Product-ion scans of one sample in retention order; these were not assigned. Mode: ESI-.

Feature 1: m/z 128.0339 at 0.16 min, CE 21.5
- 128.0341 = 100
- 71.1324 = 31
- 71.1284 = 21
- 65.5029 = 12
- 109.5537 = 11

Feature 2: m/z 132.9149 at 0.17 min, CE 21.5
- 115.9193 = 100
- 100.9321 = 5
- 116.9193 = 4

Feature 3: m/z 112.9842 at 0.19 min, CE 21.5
- 68.9942 = 100
- 112.9842 = 10

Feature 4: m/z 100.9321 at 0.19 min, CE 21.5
- 100.9321 = 100
- 70.9846 = 4

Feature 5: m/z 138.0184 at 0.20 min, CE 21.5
- 138.0183 = 100
- 70.8597 = 43
- 85.7175 = 8
- 55.7675 = 8
- 68.1514 = 7
- 58.5275 = 7
- 73.0693 = 7

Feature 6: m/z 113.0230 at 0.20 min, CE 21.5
- 68.9942 = 100

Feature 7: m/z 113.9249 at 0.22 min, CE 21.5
- 113.9248 = 100
- 68.9942 = 18
- 69.9976 = 15
- 97.9299 = 9
- 59.0173 = 1

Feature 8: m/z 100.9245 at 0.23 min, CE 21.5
- 100.9244 = 100
- 83.9293 = 1

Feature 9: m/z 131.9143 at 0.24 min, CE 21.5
- 115.9193 = 100
- 99.9242 = 36
- 100.9320 = 6

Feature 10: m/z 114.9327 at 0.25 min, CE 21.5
- 114.9326 = 100
- 99.9243 = 59
- 68.9940 = 12
- 97.9298 = 9

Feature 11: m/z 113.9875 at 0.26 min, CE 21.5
- 68.9942 = 100
- 69.9975 = 94
- 97.9300 = 72
- 113.9878 = 16
- 55.9054 = 10
- 55.9598 = 9

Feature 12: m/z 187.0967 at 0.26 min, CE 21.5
- 187.0966 = 100
- 125.0959 = 45
- 113.9248 = 25
- 97.9298 = 9
- 98.9377 = 8
- 99.9244 = 7
- 142.9277 = 6
- 169.0853 = 4
- 114.9324 = 3
- 159.8925 = 3

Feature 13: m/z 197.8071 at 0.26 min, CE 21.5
- 197.8072 = 100
- 162.8379 = 20
- 160.8409 = 7

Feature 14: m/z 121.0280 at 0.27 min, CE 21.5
- 121.0281 = 100
- 70.3618 = 43
- 70.3577 = 17
- 52.4657 = 7
- 107.3939 = 7
- 53.0010 = 7
- 102.7534 = 7
- 83.7644 = 7
- 65.6889 = 7

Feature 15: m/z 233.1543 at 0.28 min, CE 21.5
- 233.1541 = 100
- 70.9498 = 12
- 188.9423 = 4
- 86.1069 = 2

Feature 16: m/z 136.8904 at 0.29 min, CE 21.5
- 136.8904 = 100
- 93.0330 = 8
- 93.0444 = 7
- 82.9067 = 2

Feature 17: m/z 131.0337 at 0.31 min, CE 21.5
- 99.9243 = 100
- 113.9248 = 74
- 87.0436 = 24
- 71.0211 = 19
- 71.0171 = 15
- 98.9377 = 10
- 131.0337 = 9

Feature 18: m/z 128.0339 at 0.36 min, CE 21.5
- 128.0338 = 100
- 70.7830 = 39
- 70.7872 = 23
- 97.4865 = 11
- 51.9306 = 10

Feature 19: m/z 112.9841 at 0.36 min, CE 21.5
- 68.9942 = 100
- 112.9842 = 11

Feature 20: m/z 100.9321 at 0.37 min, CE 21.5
- 100.9321 = 100
- 70.9834 = 4

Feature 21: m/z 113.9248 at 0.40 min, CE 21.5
- 113.9248 = 100
- 68.9942 = 23
- 69.9976 = 19
- 97.9295 = 9
- 82.9000 = 2
- 73.9926 = 2

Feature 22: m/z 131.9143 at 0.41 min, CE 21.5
- 115.9193 = 100
- 99.9243 = 36
- 71.1224 = 9
- 100.9320 = 4

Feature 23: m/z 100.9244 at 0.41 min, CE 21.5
- 100.9244 = 100
- 70.1878 = 8

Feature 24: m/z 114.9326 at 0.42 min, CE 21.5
- 114.9326 = 100
- 99.9242 = 60
- 97.9297 = 11
- 68.9942 = 6
- 110.1210 = 3
- 70.8901 = 2
- 61.9733 = 2

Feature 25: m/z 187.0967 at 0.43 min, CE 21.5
- 187.0968 = 100
- 125.0960 = 41
- 113.9246 = 34
- 98.9376 = 13
- 142.9266 = 9
- 97.9295 = 9
- 99.9241 = 7
- 117.9872 = 4

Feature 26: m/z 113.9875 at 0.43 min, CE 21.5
- 69.9975 = 100
- 68.9942 = 99
- 97.9298 = 59
- 113.9873 = 17

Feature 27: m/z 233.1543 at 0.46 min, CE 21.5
- 233.1540 = 100
- 188.9415 = 4
- 107.0944 = 4
- 100.0689 = 3
- 210.8443 = 3

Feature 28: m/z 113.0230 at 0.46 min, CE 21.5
- 68.9942 = 100

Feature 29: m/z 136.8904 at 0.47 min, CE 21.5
- 136.8904 = 100
- 93.0331 = 15
- 93.0444 = 6
- 79.0789 = 3

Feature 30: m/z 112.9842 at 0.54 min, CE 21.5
- 68.9942 = 100
- 112.9842 = 11

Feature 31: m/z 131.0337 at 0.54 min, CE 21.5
- 99.9242 = 100
- 113.9247 = 79
- 87.0434 = 28
- 131.0338 = 20
- 90.9992 = 9

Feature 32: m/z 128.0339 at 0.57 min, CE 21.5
- 128.0338 = 100
- 70.8187 = 38
- 70.8228 = 28
- 57.6169 = 13
- 104.7786 = 13
- 51.1128 = 12
- 88.6390 = 12
- 61.0981 = 11

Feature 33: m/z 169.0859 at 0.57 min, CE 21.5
- 125.0958 = 100
- 134.8932 = 61
- 169.0860 = 37
- 157.1286 = 14
- 71.0488 = 12
- 77.1032 = 12

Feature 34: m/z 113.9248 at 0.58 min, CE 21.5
- 113.9248 = 100
- 68.9942 = 29
- 69.9975 = 25
- 97.9298 = 11
- 106.9674 = 2
- 61.9100 = 2

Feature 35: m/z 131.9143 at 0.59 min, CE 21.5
- 115.9193 = 100
- 99.9243 = 32
- 100.9320 = 6

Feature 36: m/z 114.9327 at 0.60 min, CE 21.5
- 114.9326 = 100
- 99.9243 = 56
- 68.9941 = 10
- 97.9298 = 7
- 105.9778 = 3

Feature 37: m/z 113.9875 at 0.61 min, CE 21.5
- 68.9942 = 100
- 69.9976 = 77
- 97.9298 = 31
- 113.9877 = 17

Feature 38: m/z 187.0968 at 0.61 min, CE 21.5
- 187.0966 = 100
- 125.0958 = 47
- 113.9250 = 27
- 98.9376 = 13
- 99.9241 = 8
- 97.9297 = 8
- 142.9281 = 6
- 115.9190 = 6
- 159.8925 = 5
- 130.9535 = 3

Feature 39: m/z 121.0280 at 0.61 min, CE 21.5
- 121.0280 = 100
- 70.0599 = 56
- 70.0641 = 14

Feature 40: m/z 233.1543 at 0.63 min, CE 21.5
- 233.1543 = 100
- 71.1315 = 9
- 71.1274 = 6
- 101.5088 = 2
- 52.3168 = 2
- 146.3557 = 2
- 176.8143 = 2
- 50.6037 = 2
- 62.7345 = 2

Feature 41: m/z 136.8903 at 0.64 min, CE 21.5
- 136.8904 = 100
- 70.2767 = 26
- 93.0331 = 12
- 70.2726 = 5
- 98.3801 = 4
- 78.4522 = 4

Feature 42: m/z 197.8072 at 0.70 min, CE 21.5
- 197.8073 = 100
- 162.8377 = 24
- 160.8412 = 6
- 112.9834 = 6
- 183.8958 = 5
- 94.0795 = 5
- 195.0593 = 4

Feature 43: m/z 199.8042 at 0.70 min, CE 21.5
- 199.8038 = 100
- 97.9740 = 21

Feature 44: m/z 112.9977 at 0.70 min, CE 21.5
- 68.9942 = 100

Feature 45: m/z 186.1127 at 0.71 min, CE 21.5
- 125.0959 = 100
- 186.1123 = 95
- 70.3308 = 66
- 70.3352 = 38
- 126.0531 = 11
- 64.5038 = 10

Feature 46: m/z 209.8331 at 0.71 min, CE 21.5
- 70.4123 = 100
- 165.8428 = 16
- 97.2661 = 13
- 53.8044 = 13

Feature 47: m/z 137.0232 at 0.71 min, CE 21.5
- 70.9319 = 100
- 93.0330 = 75
- 137.0230 = 52
- 93.0443 = 39
- 81.0012 = 17
- 71.0444 = 17
- 79.0440 = 17
- 61.9124 = 16

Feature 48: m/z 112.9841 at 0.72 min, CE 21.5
- 68.9942 = 100
- 112.9842 = 10

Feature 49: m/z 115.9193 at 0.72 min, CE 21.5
- 115.9193 = 100
- 99.9242 = 11
- 70.4971 = 3

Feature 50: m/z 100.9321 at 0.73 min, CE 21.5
- 100.9321 = 100
- 70.9838 = 6

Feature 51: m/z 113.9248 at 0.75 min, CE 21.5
- 113.9248 = 100
- 68.9942 = 26
- 69.9976 = 23
- 97.9299 = 14
- 84.9298 = 2
- 108.0149 = 2

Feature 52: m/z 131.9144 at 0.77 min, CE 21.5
- 115.9193 = 100
- 99.9242 = 33
- 70.7629 = 12
- 100.9321 = 5

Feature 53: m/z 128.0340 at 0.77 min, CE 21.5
- 128.0339 = 100
- 99.9244 = 9
- 85.0279 = 9
- 79.9872 = 7

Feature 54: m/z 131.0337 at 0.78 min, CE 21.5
- 87.0436 = 100
- 131.0335 = 39
- 99.9242 = 35
- 113.9247 = 22
- 113.0231 = 10
- 69.0332 = 5
- 85.0643 = 5

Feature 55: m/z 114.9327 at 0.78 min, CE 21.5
- 114.9326 = 100
- 99.9243 = 67
- 68.9943 = 14
- 97.9297 = 4
- 112.9283 = 3

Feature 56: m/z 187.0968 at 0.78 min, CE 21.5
- 187.0967 = 100
- 125.0958 = 45
- 113.9247 = 9
- 97.9299 = 5
- 98.9375 = 5
- 99.9240 = 4
- 142.9277 = 4
- 126.0993 = 3
- 169.0856 = 1
- 185.0954 = 1

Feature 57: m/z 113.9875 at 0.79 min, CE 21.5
- 68.9942 = 100
- 69.9976 = 91
- 97.9299 = 43
- 113.9877 = 19
- 97.0415 = 8
- 81.8698 = 8
- 69.9691 = 8

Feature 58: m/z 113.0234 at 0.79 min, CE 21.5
- 68.9942 = 100

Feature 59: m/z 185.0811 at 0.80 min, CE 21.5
- 141.0904 = 100
- 185.0808 = 57
- 156.8940 = 36
- 80.0612 = 21
- 59.0168 = 21
- 75.0152 = 17

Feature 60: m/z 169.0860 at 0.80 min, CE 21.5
- 125.0957 = 100
- 134.8937 = 74
- 169.0863 = 27
- 50.9095 = 10
- 76.0287 = 9

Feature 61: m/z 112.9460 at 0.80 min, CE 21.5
- 68.9942 = 100

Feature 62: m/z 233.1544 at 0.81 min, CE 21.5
- 233.1541 = 100
- 188.9420 = 5
- 108.9192 = 2
- 144.9508 = 2

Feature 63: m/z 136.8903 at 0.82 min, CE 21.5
- 136.8904 = 100
- 93.0331 = 3
- 100.9240 = 2
- 99.9242 = 1
- 93.0442 = 1

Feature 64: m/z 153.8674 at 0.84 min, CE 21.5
- 153.8675 = 100
- 70.0685 = 21
- 94.9234 = 3
- 121.8951 = 3
- 118.9228 = 2
- 86.1009 = 2
- 57.9330 = 2
- 54.9865 = 2

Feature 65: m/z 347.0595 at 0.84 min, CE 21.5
- 112.9841 = 100
- 68.9942 = 7

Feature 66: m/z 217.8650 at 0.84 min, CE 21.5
- 69.9977 = 100
- 112.0023 = 72
- 172.0240 = 66
- 92.9266 = 27
- 129.0180 = 26
- 69.9937 = 22
- 127.8688 = 20

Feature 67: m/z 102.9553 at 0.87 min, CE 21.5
- 102.9554 = 100
- 74.9604 = 95
- 57.0330 = 68
- 83.9850 = 8

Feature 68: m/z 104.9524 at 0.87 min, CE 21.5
- 104.9522 = 100
- 76.9574 = 82
- 58.0055 = 16
- 52.0251 = 14

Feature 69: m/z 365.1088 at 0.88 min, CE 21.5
- 131.0336 = 100
- 103.0386 = 72
- 57.0331 = 29
- 59.0487 = 24
- 277.1228 = 19
- 158.9745 = 12
- 92.9265 = 9
- 228.9031 = 7
- 102.9555 = 7
- 112.9841 = 6

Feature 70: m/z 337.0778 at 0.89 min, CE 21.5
- 131.0337 = 100
- 103.0386 = 71
- 57.0331 = 26
- 59.0487 = 21
- 103.0023 = 6
- 173.0079 = 5
- 161.0443 = 5
- 75.0072 = 4
- 92.9266 = 4
- 291.1427 = 3

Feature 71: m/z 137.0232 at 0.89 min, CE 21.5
- 137.0231 = 100
- 93.0331 = 8
- 93.0443 = 2
- 109.0279 = 1

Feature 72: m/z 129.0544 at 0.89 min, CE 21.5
- 129.0544 = 100
- 67.0174 = 95
- 57.0332 = 85
- 85.0280 = 44
- 101.0594 = 19
- 68.9963 = 16

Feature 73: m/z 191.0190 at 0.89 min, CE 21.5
- 129.0179 = 100
- 57.0331 = 17
- 85.0279 = 15
- 99.0072 = 11
- 191.0188 = 7
- 146.9372 = 5
- 102.9473 = 5

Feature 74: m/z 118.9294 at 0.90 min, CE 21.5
- 61.9866 = 100
- 118.9324 = 93
- 63.9099 = 54

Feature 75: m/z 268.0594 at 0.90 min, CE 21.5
- 268.0593 = 100
- 232.0822 = 55
- 61.9868 = 43
- 172.0243 = 30
- 172.0602 = 28
- 92.9265 = 18
- 112.0024 = 14
- 233.0666 = 10
- 129.0183 = 10
- 94.9236 = 9

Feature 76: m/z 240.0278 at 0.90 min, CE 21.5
- 129.0179 = 100
- 240.0284 = 98
- 191.0188 = 88
- 104.9524 = 85
- 204.0501 = 49
- 173.0084 = 44
- 102.9552 = 43
- 172.0245 = 39
- 205.0346 = 30
- 103.9587 = 20

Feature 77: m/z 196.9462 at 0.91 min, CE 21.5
- 112.9842 = 100
- 182.0040 = 8
- 129.0543 = 6
- 153.0909 = 4

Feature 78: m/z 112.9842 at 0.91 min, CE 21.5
- 68.9942 = 100
- 112.9842 = 13
- 70.9847 = 11
- 84.9891 = 9

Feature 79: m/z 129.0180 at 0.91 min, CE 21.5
- 57.0331 = 100
- 67.0174 = 70
- 85.0280 = 38
- 129.0178 = 28
- 91.9620 = 13

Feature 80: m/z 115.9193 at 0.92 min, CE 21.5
- 115.9193 = 100
- 99.9243 = 9
- 70.7166 = 3

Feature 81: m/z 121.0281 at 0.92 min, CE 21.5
- 121.0281 = 100
- 70.3694 = 2

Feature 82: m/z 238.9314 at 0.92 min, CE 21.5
- 102.9553 = 100
- 112.9842 = 10
- 195.1383 = 7
- 94.9237 = 3

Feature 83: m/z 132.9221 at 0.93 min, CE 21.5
- 115.9193 = 100
- 132.9220 = 19
- 100.9319 = 6
- 116.9191 = 4

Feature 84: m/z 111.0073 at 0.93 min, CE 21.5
- 83.0123 = 100
- 111.0074 = 44
- 55.0173 = 12
- 67.9651 = 4
- 53.0233 = 4
- 108.8978 = 4

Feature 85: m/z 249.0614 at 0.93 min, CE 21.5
- 112.9842 = 100
- 161.0447 = 11
- 117.0542 = 8
- 115.0021 = 6
- 145.0131 = 4
- 72.9915 = 3

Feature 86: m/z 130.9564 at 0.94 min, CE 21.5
- 57.0331 = 100
- 115.9193 = 92
- 87.0437 = 90
- 85.0644 = 89
- 113.9248 = 78
- 99.9243 = 47
- 59.0486 = 40
- 59.0123 = 21
- 52.9639 = 20

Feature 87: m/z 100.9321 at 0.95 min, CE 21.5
- 100.9321 = 100
- 100.9245 = 38
- 99.9242 = 31
- 100.9028 = 4
- 101.0595 = 2
- 101.0225 = 2

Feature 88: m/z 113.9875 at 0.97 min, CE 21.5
- 68.9942 = 100
- 69.9975 = 92
- 113.9877 = 29
- 97.9299 = 10

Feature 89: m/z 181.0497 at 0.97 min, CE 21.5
- 112.9842 = 100
- 149.0232 = 54
- 181.0497 = 18

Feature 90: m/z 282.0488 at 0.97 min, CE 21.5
- 282.0490 = 100
- 119.0491 = 1
- 112.9839 = 1
- 214.1449 = 1
- 142.9970 = 1
- 162.0551 = 1

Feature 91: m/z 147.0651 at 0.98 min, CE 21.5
- 147.0650 = 100
- 71.0487 = 19
- 89.0227 = 11
- 90.9320 = 8
- 117.9177 = 7
- 71.0122 = 5
- 87.0072 = 5
- 99.0435 = 5
- 102.9303 = 4
- 91.9296 = 4

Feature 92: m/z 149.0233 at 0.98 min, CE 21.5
- 149.0232 = 100
- 121.0281 = 67
- 70.0036 = 19
- 120.9540 = 3
- 93.9457 = 3
- 122.0314 = 3
- 91.9299 = 2

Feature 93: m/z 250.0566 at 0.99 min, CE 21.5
- 172.0240 = 100
- 112.0026 = 91
- 129.0179 = 91
- 144.0290 = 82
- 204.0502 = 47
- 173.0085 = 32
- 99.0071 = 25
- 111.0071 = 18
- 112.9840 = 17
- 204.1231 = 15

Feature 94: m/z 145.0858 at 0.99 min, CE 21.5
- 145.0858 = 100
- 115.9193 = 94
- 99.0800 = 59
- 100.9321 = 28
- 116.9194 = 11
- 101.0592 = 10
- 99.9242 = 6
- 83.0487 = 5
- 70.0701 = 5
- 116.9272 = 5

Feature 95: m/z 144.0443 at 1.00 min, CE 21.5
- 144.0442 = 100
- 115.9193 = 37
- 100.9321 = 14
- 99.0800 = 10
- 101.0592 = 2

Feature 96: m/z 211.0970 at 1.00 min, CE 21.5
- 167.1066 = 100
- 211.0968 = 49
- 173.0084 = 4
- 142.9971 = 4
- 193.0862 = 3

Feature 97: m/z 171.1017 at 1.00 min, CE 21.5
- 171.1016 = 100
- 127.0751 = 32
- 102.9553 = 12
- 83.0123 = 8
- 112.0026 = 7
- 127.1115 = 6
- 142.0133 = 5
- 96.9587 = 3
- 84.0076 = 2
- 153.0909 = 2

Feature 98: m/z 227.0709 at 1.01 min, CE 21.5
- 227.0705 = 100
- 183.1381 = 20
- 72.9915 = 12
- 183.1021 = 10
- 209.1176 = 8
- 181.0862 = 8
- 158.9770 = 8
- 121.0279 = 7
- 139.1117 = 7
- 165.1276 = 5

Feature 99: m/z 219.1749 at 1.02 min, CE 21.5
- 219.1748 = 100
- 129.0180 = 27
- 99.0073 = 16
- 173.0081 = 8
- 111.0073 = 7
- 85.0280 = 5
- 57.0330 = 5
- 112.9867 = 4
- 73.0279 = 2
- 142.9972 = 2

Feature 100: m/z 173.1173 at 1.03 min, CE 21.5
- 173.1172 = 100
- 142.9973 = 50
- 112.9866 = 46
- 99.0072 = 43
- 57.0330 = 38
- 71.0123 = 34
- 59.0123 = 29
- 127.1115 = 17
- 111.0074 = 12
- 73.0279 = 11

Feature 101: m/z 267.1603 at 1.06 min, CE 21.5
- 267.1616 = 100
- 141.0908 = 96
- 223.1698 = 58
- 59.0123 = 18
- 235.0608 = 14
- 101.0594 = 13
- 221.0811 = 11
- 223.1336 = 4
- 210.0885 = 3
- 249.1486 = 3

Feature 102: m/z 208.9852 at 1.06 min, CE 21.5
- 149.0232 = 100
- 208.9861 = 20
- 165.0906 = 18
- 142.9971 = 10
- 137.0230 = 10
- 173.0082 = 9
- 165.1273 = 7
- 181.0861 = 7
- 137.0951 = 5
- 191.1444 = 5

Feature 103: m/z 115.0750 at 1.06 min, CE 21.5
- 99.9242 = 100
- 115.0750 = 99
- 68.9942 = 27
- 99.0436 = 16
- 97.9298 = 10
- 71.0486 = 8

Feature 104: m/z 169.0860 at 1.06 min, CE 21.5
- 125.0958 = 100
- 169.0860 = 32

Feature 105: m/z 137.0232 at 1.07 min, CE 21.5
- 137.0231 = 100
- 93.0329 = 3
- 108.0202 = 2
- 109.0281 = 1

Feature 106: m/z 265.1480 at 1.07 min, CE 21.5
- 265.1477 = 100
- 96.9582 = 1

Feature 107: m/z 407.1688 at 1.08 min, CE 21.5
- 112.9842 = 100
- 68.9942 = 7
- 99.9243 = 6
- 70.0843 = 5

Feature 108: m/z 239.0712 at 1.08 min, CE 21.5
- 239.0709 = 100
- 93.0330 = 26
- 195.1382 = 19
- 154.0623 = 2
- 223.0274 = 2
- 151.1117 = 1
- 117.0331 = 1
- 221.1174 = 1
- 167.1068 = 1
- 101.0590 = 1

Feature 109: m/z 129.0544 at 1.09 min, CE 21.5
- 129.0543 = 100
- 57.0330 = 55
- 85.0279 = 54
- 67.0174 = 32
- 99.9238 = 27

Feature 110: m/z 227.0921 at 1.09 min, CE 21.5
- 181.0860 = 100
- 183.1381 = 92
- 112.9841 = 63
- 70.0834 = 46
- 227.0921 = 39
- 199.1329 = 28
- 101.0593 = 15
- 209.1183 = 14
- 165.1276 = 13
- 72.9915 = 11

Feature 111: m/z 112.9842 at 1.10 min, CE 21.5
- 68.9942 = 100
- 112.9842 = 10

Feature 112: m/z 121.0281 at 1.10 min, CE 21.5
- 121.0281 = 100
- 70.9867 = 1
- 70.9825 = 1

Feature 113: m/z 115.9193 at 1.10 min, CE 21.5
- 115.9193 = 100
- 99.9243 = 11
- 70.3691 = 2

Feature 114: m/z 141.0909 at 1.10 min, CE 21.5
- 141.0908 = 100
- 70.2109 = 6
- 99.0801 = 5
- 70.2151 = 2

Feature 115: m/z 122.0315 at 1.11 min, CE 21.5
- 122.0314 = 100
- 71.0182 = 10
- 94.0283 = 3
- 57.9433 = 3

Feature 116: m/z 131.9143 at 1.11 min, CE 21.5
- 115.9193 = 100
- 99.9242 = 43
- 100.9323 = 6

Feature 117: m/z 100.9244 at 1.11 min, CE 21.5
- 100.9244 = 100
- 61.0891 = 1

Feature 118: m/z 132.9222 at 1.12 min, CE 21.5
- 115.9193 = 100
- 132.9221 = 22
- 100.9320 = 5
- 116.9193 = 3

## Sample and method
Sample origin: Solanum lycopersicum
Instrument: Thermo Q Exactive Plus Orbitrap
Study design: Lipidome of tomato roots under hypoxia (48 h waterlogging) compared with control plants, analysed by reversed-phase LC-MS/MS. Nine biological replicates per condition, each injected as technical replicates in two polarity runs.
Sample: method: C30 reversed phase, negative mode; treatment: hypoxia (48 h waterlogging); material: roots; extract: isopropanol/chloroform/methanol lipid extraction; strain: Moneymaker
Project: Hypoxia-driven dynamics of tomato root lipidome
